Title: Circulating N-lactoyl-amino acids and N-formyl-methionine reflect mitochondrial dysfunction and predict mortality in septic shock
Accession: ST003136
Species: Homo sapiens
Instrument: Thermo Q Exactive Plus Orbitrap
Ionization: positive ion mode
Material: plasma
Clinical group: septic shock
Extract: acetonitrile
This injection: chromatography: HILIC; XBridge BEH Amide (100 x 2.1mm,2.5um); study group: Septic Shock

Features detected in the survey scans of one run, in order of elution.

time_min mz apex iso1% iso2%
4.69 521.240 8.2e5 25 -
4.69 118.071 5.7e5 - -
4.69 144.107 5.4e5 - -
4.69 118.099 3.7e5 - -
4.69 129.102 2.9e5 - -
4.69 118.077 2.9e5 - -
4.69 144.121 1.6e5 - -
4.69 144.083 1.4e5 - -
4.71 190.107 9.4e5 9 -
4.71 203.150 5.9e5 - -
4.71 708.135 4.5e5 48 -
4.71 118.122 3.2e5 - -
4.71 605.624 2.7e5 - -
4.71 166.107 1.3e5 - -
4.71 356.141 8.0e4 - -
4.71 389.131 8.0e4 - -
4.73 178.086 1.3e6 11 -
4.73 91.054 6.1e5 - -
4.73 244.079 4.2e5 - -
4.73 427.024 3.8e5 - -
4.73 98.097 3.2e5 - -
4.73 104.072 2.9e5 - -
4.73 104.119 1.6e5 - -
4.73 686.152 9.6e4 - -
4.73 616.071 7.2e4 - -
4.75 134.118 1.2e6 7 -
4.75 228.010 5.7e5 - -
4.75 72.081 3.8e5 - -
4.75 433.031 3.4e5 - -
4.75 375.140 2.7e5 - -
4.75 258.108 2.5e5 - -
4.75 643.380 1.5e5 - -
4.75 648.334 1.1e5 - -
4.75 449.005 8.7e4 - -
4.75 201.132 7.6e4 - -
4.77 95.049 1.2e6 - -
4.77 204.063 1.2e6 - -
4.77 380.095 7.5e5 13 -
4.77 179.005 7.0e5 - -
4.77 121.065 4.8e5 - -
4.77 226.045 4.1e5 - -
4.77 307.026 3.7e5 - -
4.77 799.110 3.3e5 - -
4.77 539.187 3.1e5 - -
4.77 363.155 2.9e5 - -
4.77 126.066 2.5e5 - -
4.77 251.197 2.1e5 - -
4.77 148.114 1.9e5 - -
4.77 396.069 1.8e5 - -
4.77 206.028 1.7e5 - -
4.77 137.060 1.7e5 - -
4.77 402.077 1.6e5 - -
4.77 116.107 1.4e5 - -
4.77 370.051 1.2e5 - -
4.77 351.062 1.2e5 - -
4.77 175.004 1.1e5 - -
4.77 164.071 1.0e5 - -
4.77 77.038 1.0e5 - -
4.77 172.083 8.8e4 - -
4.77 306.030 8.3e4 - -
4.77 124.039 7.8e4 - -
4.77 185.004 7.5e4 - -
4.77 843.073 7.0e4 - -
4.77 206.067 6.7e4 - -
4.77 323.000 6.5e4 - -
4.77 115.069 6.3e4 - -
4.79 286.128 8.0e5 - -
4.79 348.069 6.2e5 37 -
4.79 118.065 6.0e5 - -
4.79 183.078 5.0e5 - -
4.79 107.049 3.3e5 - -
4.79 190.026 3.2e5 - -
4.79 168.044 2.7e5 - -
4.79 201.160 2.1e5 - -
4.79 132.044 2.0e5 - -
4.79 103.054 1.9e5 - -
4.79 197.103 1.6e5 - -
4.79 243.984 1.4e5 - -
4.79 507.161 1.3e5 - -
4.79 134.060 1.2e5 - -
4.79 109.065 1.1e5 - -
4.79 260.161 9.2e4 - -
4.79 132.105 6.4e4 - -
4.81 119.016 1.5e6 9 8
4.81 246.108 1.4e6 13 -
4.81 241.079 1.2e6 9 -
4.81 391.101 1.2e6 - -
4.81 372.066 1.2e6 13 -
4.81 246.095 6.9e5 - -
4.81 219.098 4.1e5 - -
4.81 224.113 3.7e5 - -
4.81 490.174 3.3e5 - -
4.81 515.195 3.1e5 - -
4.81 390.105 3.1e5 - -
4.81 407.075 3.1e5 - -
4.81 318.191 3.0e5 - -
4.81 73.084 2.8e5 - -
4.81 90.091 2.2e5 - -
4.81 408.074 2.1e5 - -
4.81 242.113 2.1e5 - -
4.81 512.156 1.4e5 - -
4.81 101.071 1.1e5 - -
4.81 103.050 9.7e4 - -
4.81 320.197 7.0e4 - -
4.81 344.207 5.8e4 - -
4.83 196.108 4.7e5 - -
4.83 201.984 2.7e5 - -
4.83 160.037 2.5e5 - -
4.83 169.058 2.4e5 - -
4.83 139.052 1.4e5 - -
4.83 219.084 1.2e5 - -
4.83 373.160 1.0e5 - -
4.83 213.085 9.8e4 - -
4.83 477.213 8.4e4 - -
4.83 194.102 7.8e4 - -
4.83 175.119 7.7e4 - -
4.83 212.114 6.6e4 - -
4.85 122.081 1.3e6 - -
4.85 110.060 6.0e5 - -
4.85 134.081 5.5e5 - -
4.85 136.043 4.9e5 - -
4.85 129.066 3.7e5 - -
4.85 175.071 2.7e5 - -
4.85 162.050 2.3e5 - -
4.85 453.226 2.3e5 - -
4.85 159.113 2.1e5 - -
4.85 307.095 2.0e5 - -
4.85 113.060 1.1e5 - -
4.85 170.079 8.0e4 - -
4.85 337.142 7.3e4 - -
4.85 89.071 7.0e4 - -
4.87 118.083 1.5e6 4 -
4.87 74.024 1.2e6 - -
4.87 119.084 9.3e5 - -
4.87 485.163 7.8e5 22 -
4.87 118.128 4.8e5 - -
4.87 118.043 4.8e5 - -
4.87 118.078 4.1e5 - -
4.87 453.117 3.6e5 - -
4.87 118.070 3.3e5 - -
4.87 147.076 3.3e5 - -
4.87 315.105 2.9e5 - -
4.87 234.027 2.8e5 - -
4.87 545.030 2.2e5 - -
4.87 222.079 1.9e5 - -
4.87 217.118 1.7e5 - -
4.87 73.078 1.6e5 - -
4.87 155.082 1.5e5 - -
4.87 305.157 1.3e5 - -
4.87 96.081 1.3e5 - -
4.87 236.023 1.0e5 - -
4.87 170.092 9.5e4 - -
4.88 493.130 6.2e5 - -
4.88 228.098 3.9e5 - -
4.88 98.035 3.2e5 - -
4.88 118.103 2.6e5 - -
4.88 795.059 2.4e5 - -
4.88 315.127 2.0e5 - -
4.88 115.061 2.0e5 - -
4.88 140.071 1.9e5 - -
4.88 596.546 1.2e5 - -
4.88 537.236 1.2e5 - -
4.88 495.125 9.6e4 - -
4.88 148.060 7.2e4 - -
4.90 251.037 1.3e6 - -
4.90 773.077 1.1e6 18 29
4.90 523.048 1.1e6 12 17
4.90 398.033 1.0e6 - -
4.90 108.011 6.2e5 - -
4.90 167.049 6.0e5 - -
4.90 188.128 5.9e5 - -
4.90 130.050 5.7e5 - -
4.90 158.081 5.4e5 - -
4.90 127.021 4.3e5 - -
4.90 104.082 4.1e5 - -
4.90 273.018 3.5e5 - -
4.90 143.049 3.3e5 - -
4.90 72.083 2.8e5 - -
4.90 648.062 2.7e5 - -
4.90 501.066 2.5e5 - -
4.90 348.135 2.2e5 - -
4.90 85.028 1.8e5 - -
4.90 376.051 1.7e5 - -
4.90 194.048 1.6e5 - -
4.90 120.102 1.5e5 - -
4.90 99.067 1.5e5 - -
4.90 187.108 1.3e5 - -
4.90 208.064 1.3e5 - -
4.90 400.028 1.3e5 - -
4.90 670.044 1.3e5 - -
4.90 176.092 1.1e5 - -
4.90 797.055 8.2e4 - -
4.90 216.030 8.0e4 - -
4.92 300.175 8.2e5 - -
4.92 381.105 2.0e5 - -
4.92 125.071 1.9e5 - -
4.92 127.019 1.6e5 - -
4.92 95.024 1.6e5 - -
4.92 218.093 1.4e5 - -
4.92 163.978 1.4e5 - -
4.92 159.970 8.1e4 - -
4.92 149.007 6.7e4 - -
4.92 90.055 6.5e4 - -
4.94 553.189 1.1e6 - -
4.94 423.126 9.9e5 - -
4.94 418.171 7.6e5 - -
4.94 322.157 7.2e5 - -
4.94 128.071 6.4e5 - -
4.94 204.102 5.4e5 - -
4.94 204.142 5.3e5 - -
4.94 420.015 3.9e5 - -
4.94 279.084 3.4e5 - -
4.94 220.118 3.0e5 - -
4.94 332.110 3.0e5 - -
4.94 202.143 2.8e5 - -
4.94 180.102 2.6e5 - -
4.94 244.111 2.4e5 - -
4.94 569.162 1.8e5 - -
4.94 181.053 1.6e5 - -
4.94 475.063 1.3e5 - -
4.94 143.118 1.2e5 - -
4.94 161.096 1.1e5 - -
4.94 126.055 8.2e4 - -
4.96 205.121 1.4e6 - -
4.96 167.031 6.0e5 - -
4.96 102.091 5.0e5 - -
4.96 229.124 5.0e5 - -
4.96 70.065 4.2e5 - -
4.96 100.112 3.2e5 - -
4.96 242.079 2.4e5 - -
4.96 208.140 2.1e5 - -
4.96 321.202 1.8e5 - -
4.96 185.960 1.6e5 - -
4.96 441.997 1.4e5 - -
4.98 196.023 5.7e5 - -
4.98 104.992 3.0e5 - -
4.98 206.136 3.0e5 - -
4.98 220.004 1.9e5 - -
4.98 350.049 1.3e5 - -
4.98 97.040 8.3e4 - -
5.00 246.094 1.1e6 - -
5.00 100.076 9.2e5 - -
5.00 160.034 8.8e5 - -
5.00 525.176 5.0e5 - -
5.00 184.058 3.6e5 - -
5.00 188.176 3.0e5 - -
5.00 82.065 2.4e5 - -
5.00 157.975 2.0e5 - -
5.00 197.090 1.7e5 - -
5.02 169.986 1.5e6 - -
5.02 204.030 1.1e6 - -
5.02 95.060 8.7e5 - -
5.02 116.030 8.0e5 - -
5.02 290.138 3.5e5 - -
5.02 160.037 3.3e5 - -
5.02 208.095 2.5e5 - -
5.02 71.073 1.2e5 - -
5.04 530.131 1.2e6 29 -
5.04 140.068 1.0e6 - -
5.04 231.134 1.0e6 - -
5.04 255.095 9.4e5 - -
5.04 175.108 7.2e5 - -
5.04 131.082 7.1e5 - -
5.04 134.092 6.5e5 - -
5.04 227.064 6.3e5 - -
5.04 443.166 6.1e5 26 -
5.04 284.149 2.9e5 - -
5.04 503.114 2.2e5 - -
5.04 430.161 2.1e5 - -
5.04 189.087 2.0e5 - -
5.06 176.128 1.4e6 - -
5.06 350.084 1.3e6 - -
5.06 418.132 8.0e5 - -
5.06 225.047 7.3e5 - -
5.06 221.042 6.5e5 - -
5.06 158.092 6.0e5 - -
5.06 288.084 4.4e5 - -
5.06 157.097 4.4e5 - -
5.06 395.156 2.9e5 - -
5.06 219.048 2.0e5 - -
5.06 150.000 1.6e5 - -
5.06 146.980 1.3e5 - -
5.06 391.140 9.3e4 - -
5.08 481.132 1.1e6 - -
5.08 174.087 7.5e5 - -
5.08 397.122 7.1e5 - -
5.08 211.077 6.7e5 - -
5.08 230.113 6.4e5 - -
5.08 177.087 6.0e5 - -
5.08 528.133 4.2e5 - -
5.08 300.175 3.7e5 - -
5.08 245.150 3.6e5 - -
5.08 147.065 3.3e5 - -
5.08 98.060 3.1e5 - -
5.08 178.053 2.8e5 - -
5.08 390.105 2.7e5 - -
5.08 91.054 2.6e5 - -
5.08 359.124 2.5e5 - -
5.08 161.033 2.0e5 - -
5.08 126.091 1.6e5 - -
5.08 95.049 1.4e5 - -
5.08 501.198 1.1e5 - -
5.08 388.133 9.7e4 - -
5.08 101.071 7.7e4 - -
5.10 391.101 1.0e6 14 -
5.10 509.163 9.6e5 - -
5.10 254.139 7.5e5 - -
5.10 118.122 6.8e5 - -
5.10 486.143 6.6e5 - -
5.10 396.150 6.4e5 - -
5.10 233.113 6.2e5 - -
5.10 123.044 5.6e5 - -
5.10 221.063 4.8e5 - -
5.10 408.096 4.6e5 - -
5.10 86.060 4.5e5 - -
5.10 201.098 4.5e5 - -
5.10 111.092 4.5e5 - -
5.10 261.088 4.4e5 - -
5.10 345.129 4.2e5 - -
5.10 152.071 4.1e5 - -
5.10 264.570 4.0e5 - -
5.10 161.128 3.7e5 - -
5.10 147.044 3.2e5 - -
5.10 497.124 3.2e5 - -
5.10 99.044 3.0e5 - -
5.10 119.049 2.9e5 - -
5.10 149.100 2.6e5 - -
5.10 126.066 2.4e5 - -
5.10 232.052 2.3e5 - -
5.10 110.084 2.0e5 - -
5.10 648.336 2.0e5 - -
5.10 185.103 1.7e5 - -
5.10 295.158 1.5e5 - -
5.10 519.102 1.5e5 - -
5.10 483.147 1.4e5 - -
5.10 83.049 1.2e5 - -
5.12 240.095 1.4e6 - -
5.12 111.055 1.0e6 - -
5.12 218.114 7.9e5 - -
5.12 201.087 6.9e5 - -
5.12 114.055 5.3e5 - -
5.12 221.113 4.7e5 - -
5.12 238.155 4.2e5 - -
5.12 239.106 4.0e5 - -
5.12 168.077 3.0e5 - -
5.12 170.079 2.6e5 - -
5.12 485.048 2.6e5 - -
5.12 96.044 2.4e5 - -
5.12 160.060 2.3e5 - -
5.12 145.108 2.2e5 - -
5.12 236.095 1.9e5 - -
5.12 454.601 1.5e5 - -
5.12 139.988 1.5e5 - -
5.12 217.118 1.4e5 - -
5.12 403.142 1.3e5 - -
5.12 81.034 1.1e5 - -
5.12 103.050 9.7e4 - -
5.12 363.154 8.3e4 - -
5.14 204.087 1.2e6 - -
5.14 119.016 8.8e5 - -
5.14 272.076 6.3e5 - -
5.14 150.077 5.1e5 - -
5.14 186.076 5.0e5 - -
5.14 220.118 4.0e5 - -
5.14 142.063 3.7e5 - -
5.14 87.044 3.6e5 - -
5.14 194.048 3.4e5 - -
5.14 197.053 3.3e5 - -
5.14 126.055 2.6e5 - -
5.14 115.050 2.5e5 - -
5.14 159.076 1.9e5 - -
5.14 203.069 1.9e5 - -
5.14 283.116 1.5e5 - -
5.14 104.053 1.5e5 - -
5.14 200.128 1.4e5 - -
5.14 133.105 1.1e5 - -
5.14 207.066 9.5e4 - -
5.16 150.058 1.2e6 - -
5.16 161.092 9.5e5 - -
5.16 163.060 8.8e5 - -
5.16 127.039 8.4e5 - -
5.16 97.028 8.4e5 - -
5.16 393.129 7.0e5 - -
5.16 184.133 6.7e5 - -
5.16 238.074 5.0e5 - -
5.16 144.066 4.7e5 - -
5.16 271.578 4.2e5 - -
5.16 123.055 3.8e5 - -
5.16 133.032 3.5e5 - -
5.16 241.571 3.3e5 - -
5.16 109.029 3.2e5 - -
5.16 175.071 2.2e5 - -
5.16 203.114 2.2e5 - -
5.16 158.045 2.1e5 - -
5.16 155.081 2.0e5 - -
5.16 591.314 1.9e5 - -
5.16 246.145 1.8e5 - -
5.16 128.107 1.5e5 - -
5.16 396.126 1.4e5 - -
5.16 386.146 1.4e5 - -
